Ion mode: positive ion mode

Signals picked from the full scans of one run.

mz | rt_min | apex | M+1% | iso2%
143.960 | 9.95 | 2.1e1 | - | -
169.979 | 9.95 | 1.8e1 | - | -
114.969 | 9.95 | 1.1e1 | - | -
139.990 | 9.99 | 2.9e1 | - | -
184.983 | 10.00 | 2.0e1 | - | -
186.962 | 10.01 | 4.7e1 | - | -
387.191 | 10.02 | 2.1e1 | - | -
100.015 | 10.02 | 1.1e1 | - | -
143.965 | 10.04 | 2.0e1 | - | -
130.011 | 10.05 | 1.5e1 | - | -
460.276 | 10.05 | 4.6e1 | - | -
159.970 | 10.07 | 1.5e1 | - | -
100.508 | 10.09 | 2.6e1 | - | -
143.959 | 10.09 | 1.8e1 | - | -
140.997 | 10.09 | 1.1e1 | - | -
460.269 | 10.10 | 3.8e1 | - | -
186.954 | 10.11 | 3.7e1 | - | -
139.987 | 10.11 | 2.8e1 | - | -
165.984 | 10.11 | 1.2e1 | - | -
337.235 | 10.11 | 1.7e1 | - | -
135.112 | 10.12 | 1.6e1 | - | -
415.211 | 10.13 | 6.1e1 | 30 | -
446.254 | 10.15 | 2.8e1 | - | -
130.008 | 10.16 | 1.6e1 | - | -
100.505 | 10.16 | 2.0e1 | - | -
318.304 | 10.18 | 5.6e1 | - | -
1032.520 | 10.20 | 1.7e1 | - | -
141.962 | 10.21 | 4.8e1 | - | -
241.881 | 10.21 | 1.3e1 | - | -
142.986 | 10.21 | 1.1e1 | - | -
360.313 | 10.23 | 5.0e1 | - | -
337.232 | 10.23 | 3.1e1 | - | -
158.004 | 10.23 | 2.9e1 | - | -
135.117 | 10.23 | 2.7e1 | - | -
191.184 | 10.23 | 2.1e1 | - | -
111.984 | 10.23 | 1.9e1 | - | -
141.960 | 10.24 | 4.4e1 | - | -
360.306 | 10.25 | 4.7e1 | - | -
695.391 | 10.25 | 3.8e1 | - | -
366.141 | 10.26 | 4.3e1 | - | -
171.997 | 10.26 | 1.2e1 | - | -
111.521 | 10.27 | 2.3e1 | - | -
241.886 | 10.27 | 1.8e1 | - | -
1033.548 | 10.27 | 1.7e1 | - | -
139.993 | 10.27 | 2.4e1 | - | -
705.330 | 10.27 | 2.3e1 | - | -
661.366 | 10.27 | 1.9e1 | - | -
169.982 | 10.28 | 1.5e1 | - | -
243.210 | 10.29 | 2.5e1 | - | -
715.318 | 10.29 | 1.5e1 | - | -
571.237 | 10.30 | 2.4e1 | - | -
516.311 | 10.30 | 1.7e1 | - | -
262.232 | 10.30 | 1.1e1 | - | -
701.338 | 10.31 | 3.7e1 | - | -
678.390 | 10.31 | 1.9e1 | - | -
571.246 | 10.32 | 2.9e1 | 38 | -
707.318 | 10.32 | 1.2e1 | - | -
695.411 | 10.33 | 4.9e1 | - | -
130.966 | 10.33 | 3.5e1 | - | -
115.965 | 10.33 | 2.5e1 | - | -
716.325 | 10.33 | 1.1e1 | - | -
706.335 | 10.33 | 3.2e1 | - | -
186.958 | 10.34 | 3.7e1 | - | -
367.651 | 10.34 | 3.3e1 | - | -
705.821 | 10.34 | 2.5e1 | - | -
366.144 | 10.35 | 5.1e1 | - | -
366.650 | 10.35 | 2.8e1 | - | -
733.298 | 10.35 | 2.5e1 | - | -
568.229 | 10.36 | 1.7e1 | - | -
731.782 | 10.37 | 1.2e1 | - | -
677.369 | 10.38 | 4.6e1 | - | -
705.834 | 10.38 | 3.3e1 | 64 | -
702.336 | 10.38 | 2.5e1 | - | -
111.518 | 10.38 | 1.9e1 | - | -
406.184 | 10.38 | 1.2e1 | - | -
158.000 | 10.38 | 2.1e1 | - | -
1043.511 | 10.38 | 1.3e1 | - | -
615.301 | 10.39 | 1.7e1 | - | -
521.268 | 10.43 | 2.9e1 | - | -
477.277 | 10.44 | 5.4e1 | - | -
112.518 | 10.44 | 1.3e1 | - | -
112.516 | 10.44 | 1.2e1 | - | -
141.963 | 10.45 | 4.6e1 | - | -
130.968 | 10.45 | 3.8e1 | - | -
145.933 | 10.45 | 1.3e1 | - | -
139.989 | 10.46 | 3.3e1 | - | -
113.016 | 10.46 | 1.3e1 | - | -
143.959 | 10.47 | 1.7e1 | - | -
141.960 | 10.48 | 4.7e1 | - | -
186.959 | 10.49 | 3.6e1 | - | -
111.986 | 10.49 | 2.2e1 | - | -
171.993 | 10.50 | 1.3e1 | - | -
701.339 | 10.52 | 3.7e1 | - | -
130.971 | 10.52 | 2.8e1 | - | -
336.258 | 10.52 | 2.0e1 | - | -
130.013 | 10.52 | 1.5e1 | - | -
571.238 | 10.52 | 1.4e1 | - | -
169.975 | 10.53 | 1.2e1 | - | -
492.274 | 10.54 | 3.3e1 | - | -
516.321 | 10.55 | 2.4e1 | - | -
184.984 | 10.55 | 1.9e1 | - | -
704.331 | 10.56 | 2.6e1 | - | -
286.618 | 10.56 | 1.2e1 | - | -
677.360 | 10.57 | 2.7e1 | - | -
660.353 | 10.57 | 1.9e1 | - | -
722.427 | 10.57 | 1.8e1 | - | -
159.965 | 10.57 | 1.2e1 | - | -
497.313 | 10.58 | 4.7e1 | - | -
728.283 | 10.58 | 1.3e1 | - | -
677.384 | 10.59 | 2.1e1 | - | -
115.966 | 10.60 | 2.4e1 | - | -
458.271 | 10.60 | 1.3e1 | - | -
705.825 | 10.60 | 2.7e1 | - | -
140.995 | 10.62 | 1.5e1 | - | -
515.314 | 10.63 | 4.5e1 | - | -
569.236 | 10.63 | 1.7e1 | - | -
497.307 | 10.64 | 5.2e1 | - | -
275.201 | 10.64 | 2.9e1 | - | -
659.362 | 10.65 | 4.1e1 | - | -
648.216 | 10.65 | 1.6e1 | - | -
516.328 | 10.65 | 1.5e1 | - | -
229.144 | 10.65 | 1.3e1 | - | -
365.642 | 10.65 | 1.1e1 | - | -
286.622 | 10.65 | 1.1e1 | - | -
158.003 | 10.66 | 2.8e1 | - | -
677.373 | 10.66 | 2.5e1 | - | -
478.289 | 10.66 | 1.9e1 | - | -
262.224 | 10.66 | 1.8e1 | - | -
734.282 | 10.66 | 1.6e1 | - | -
741.251 | 10.66 | 1.3e1 | - | -
293.214 | 10.66 | 3.9e1 | - | -
368.142 | 10.66 | 3.7e1 | 30 | -
705.829 | 10.66 | 3.6e1 | 67 | -
577.276 | 10.66 | 2.2e1 | - | -
1152.633 | 10.66 | 1.4e1 | - | -
595.282 | 10.67 | 3.8e1 | - | -
336.266 | 10.67 | 2.9e1 | - | -
468.306 | 10.67 | 2.1e1 | - | -
286.118 | 10.67 | 2.1e1 | - | -
412.200 | 10.68 | 1.8e1 | - | -
596.294 | 10.68 | 1.2e1 | - | -
617.248 | 10.69 | 1.6e1 | - | -
596.276 | 10.69 | 1.2e1 | - | -
117.961 | 10.69 | 1.1e1 | - | -
145.953 | 10.69 | 1.1e1 | - | -
241.887 | 10.71 | 2.1e1 | - | -
143.962 | 10.72 | 2.1e1 | - | -
113.964 | 10.76 | 4.8e1 | - | -
540.306 | 10.76 | 1.3e1 | - | -
182.968 | 10.76 | 1.7e1 | - | -
141.960 | 10.77 | 5.2e1 | - | -
184.991 | 10.78 | 1.8e1 | - | -
102.010 | 10.78 | 1.2e1 | - | -
287.621 | 10.78 | 1.1e1 | - | -
101.074 | 10.82 | 1.1e1 | - | -
113.014 | 10.82 | 1.5e1 | - | -
112.517 | 10.82 | 1.4e1 | - | -
110.019 | 10.84 | 3.5e1 | - | -
143.956 | 10.84 | 1.8e1 | - | -
139.990 | 10.85 | 3.3e1 | - | -
113.016 | 10.85 | 1.2e1 | - | -
130.008 | 10.85 | 1.1e1 | - | -
158.004 | 10.86 | 2.9e1 | - | -
128.952 | 10.87 | 4.0e1 | - | -
186.960 | 10.87 | 3.6e1 | - | -
241.889 | 10.87 | 2.0e1 | - | -
112.514 | 10.90 | 1.1e1 | - | -
577.274 | 10.91 | 2.8e1 | - | -
241.877 | 10.93 | 1.2e1 | - | -
158.004 | 10.94 | 2.0e1 | - | -
140.961 | 10.94 | 1.2e1 | - | -
128.955 | 10.95 | 3.0e1 | - | -
145.953 | 10.95 | 1.4e1 | - | -
130.968 | 10.96 | 2.8e1 | - | -
111.980 | 10.97 | 1.4e1 | - | -
139.987 | 10.98 | 3.5e1 | - | -
595.281 | 10.98 | 1.9e1 | - | -
101.069 | 10.98 | 1.0e1 | - | -
487.246 | 11.00 | 2.7e1 | - | -
156.982 | 11.00 | 1.2e1 | - | -
115.966 | 11.01 | 2.2e1 | - | -
130.004 | 11.01 | 1.4e1 | - | -
259.213 | 11.01 | 1.2e1 | - | -
113.017 | 11.02 | 1.4e1 | - | -
140.997 | 11.03 | 2.1e1 | - | -
259.218 | 11.03 | 1.8e1 | - | -
184.981 | 11.04 | 2.1e1 | - | -
112.518 | 11.04 | 1.9e1 | - | -
241.889 | 11.04 | 1.3e1 | - | -
577.268 | 11.06 | 4.6e1 | - | -
527.240 | 11.07 | 3.0e1 | - | -
558.163 | 11.07 | 2.5e1 | - | -
335.252 | 11.07 | 2.3e1 | - | -
834.361 | 11.07 | 1.4e1 | - | -
112.964 | 11.08 | 1.5e1 | - | -
158.006 | 11.09 | 1.9e1 | - | -
113.964 | 11.09 | 4.2e1 | - | -
139.991 | 11.10 | 3.0e1 | - | -
561.166 | 11.10 | 2.9e1 | - | -
558.157 | 11.12 | 4.1e1 | - | -
